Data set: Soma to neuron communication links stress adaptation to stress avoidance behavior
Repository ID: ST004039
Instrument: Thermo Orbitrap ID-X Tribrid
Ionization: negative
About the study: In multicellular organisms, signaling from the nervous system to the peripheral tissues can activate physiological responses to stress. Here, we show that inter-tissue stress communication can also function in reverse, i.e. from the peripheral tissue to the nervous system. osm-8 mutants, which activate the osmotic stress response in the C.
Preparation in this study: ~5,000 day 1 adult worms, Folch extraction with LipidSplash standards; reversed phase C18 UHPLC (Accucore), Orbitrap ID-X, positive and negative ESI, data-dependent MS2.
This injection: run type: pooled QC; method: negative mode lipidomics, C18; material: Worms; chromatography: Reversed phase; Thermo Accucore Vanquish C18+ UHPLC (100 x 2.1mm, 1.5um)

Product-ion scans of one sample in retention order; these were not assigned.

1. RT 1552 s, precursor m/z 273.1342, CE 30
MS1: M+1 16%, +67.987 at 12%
75.6823:75 79.2627:87 227.7675:80 273.1320:100

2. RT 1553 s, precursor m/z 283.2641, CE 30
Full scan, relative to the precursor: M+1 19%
118.9697:1 119.9467:1 283.2640:100

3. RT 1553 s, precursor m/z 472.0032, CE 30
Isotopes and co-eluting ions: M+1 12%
61.9882:45 143.9910:100 328.7292:10

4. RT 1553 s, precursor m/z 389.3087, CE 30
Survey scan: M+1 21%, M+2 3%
59.0138:100 143.9914:7

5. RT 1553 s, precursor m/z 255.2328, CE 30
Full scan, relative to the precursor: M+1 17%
255.1609:1 255.2038:3 255.2327:100 255.2870:1 255.3034:1

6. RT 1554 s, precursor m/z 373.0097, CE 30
59.0139:31 61.9884:100 63.0855:17 127.0014:62 141.0165:34 226.2496:18

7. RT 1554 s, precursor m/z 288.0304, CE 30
59.0138:100 185.9622:4 203.9732:11 227.9732:14 228.9806:4

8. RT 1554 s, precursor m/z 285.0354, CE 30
59.0137:16 71.0574:3 85.9593:3 121.0293:100 141.0161:8 181.1402:4 203.0326:27 229.1584:4

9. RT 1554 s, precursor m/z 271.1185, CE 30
58.9816:79 79.9924:82 167.9405:91 194.9506:100

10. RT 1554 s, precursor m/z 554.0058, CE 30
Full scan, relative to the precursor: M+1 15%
61.9883:20 101.8944:15 143.9911:100 154.9942:15

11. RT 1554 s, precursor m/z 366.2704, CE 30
61.9882:18 119.9471:69 121.0294:100 203.0319:62 227.0331:14 283.2628:15 284.2679:76

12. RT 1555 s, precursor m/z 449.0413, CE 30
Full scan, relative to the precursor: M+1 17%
59.0138:9 61.9883:6 119.9466:5 121.0294:58 121.9434:3 141.0168:39 203.0324:100 284.2674:6 366.2707:4 389.2567:5

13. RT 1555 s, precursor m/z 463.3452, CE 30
59.0137:27 61.9887:15 217.0036:22 283.2648:100 301.9507:13

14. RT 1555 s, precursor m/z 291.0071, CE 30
59.0139:17 61.9882:100 63.0773:5 91.0634:7 127.0017:23 141.0181:7 284.1283:6

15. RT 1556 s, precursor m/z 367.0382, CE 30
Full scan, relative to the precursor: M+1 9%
59.0138:8 121.0294:100 121.9438:4 141.0168:13 203.0325:51 284.2677:17 285.2714:3 308.9695:7 324.9653:4

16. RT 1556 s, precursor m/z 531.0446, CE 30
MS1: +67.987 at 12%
121.0293:39 141.0169:33 203.0314:100 258.2454:17 449.3151:19 455.7095:15

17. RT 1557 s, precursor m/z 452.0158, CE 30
61.9882:17 121.0293:100 143.9916:15 167.1588:9 168.0730:8 173.1191:9 206.0073:19 238.8409:8 434.7425:9

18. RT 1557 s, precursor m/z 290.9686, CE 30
59.0138:14 61.9883:100 127.0011:17 141.0168:8 184.9545:4

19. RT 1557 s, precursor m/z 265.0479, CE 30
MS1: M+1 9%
83.0287:11 121.0293:100 146.8596:11

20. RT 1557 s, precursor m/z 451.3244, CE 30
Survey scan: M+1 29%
61.9884:14 66.0635:8 82.0411:8 121.0294:100 141.0169:12 143.9913:13 146.9665:21 206.0079:12

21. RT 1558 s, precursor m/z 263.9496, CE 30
58.4034:90 58.8859:92 63.3065:94 179.4033:100

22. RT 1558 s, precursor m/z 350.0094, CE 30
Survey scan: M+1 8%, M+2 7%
59.0140:64 61.9883:34 79.3474:22 111.5087:22 121.0292:100 132.6499:24 173.5407:24 200.4110:23 225.4107:20

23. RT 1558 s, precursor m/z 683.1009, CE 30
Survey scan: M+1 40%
441.3203:100 490.1771:96

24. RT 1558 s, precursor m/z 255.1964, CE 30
61.9881:100

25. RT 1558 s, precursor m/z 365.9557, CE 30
52.9129:6 59.0139:11 61.9882:7 75.9421:7 94.0221:6 119.9467:36 283.2643:100 284.2679:23

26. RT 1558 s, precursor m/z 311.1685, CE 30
55.9495:29 77.9733:30 146.9661:42 223.2074:100 236.2743:30 267.1972:57 301.2705:28 311.1714:85

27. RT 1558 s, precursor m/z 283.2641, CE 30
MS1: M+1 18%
118.9692:1 283.2642:100

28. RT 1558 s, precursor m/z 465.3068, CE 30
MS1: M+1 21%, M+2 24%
59.0138:100 127.0827:15 403.1604:18 405.2852:37

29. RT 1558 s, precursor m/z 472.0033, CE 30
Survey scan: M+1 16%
51.9005:9 61.9884:31 107.1362:9 143.9915:100

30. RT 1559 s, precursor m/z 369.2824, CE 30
59.0139:73 61.9882:64 119.9478:37 141.0169:46 146.9654:36 287.9978:23 369.2823:100
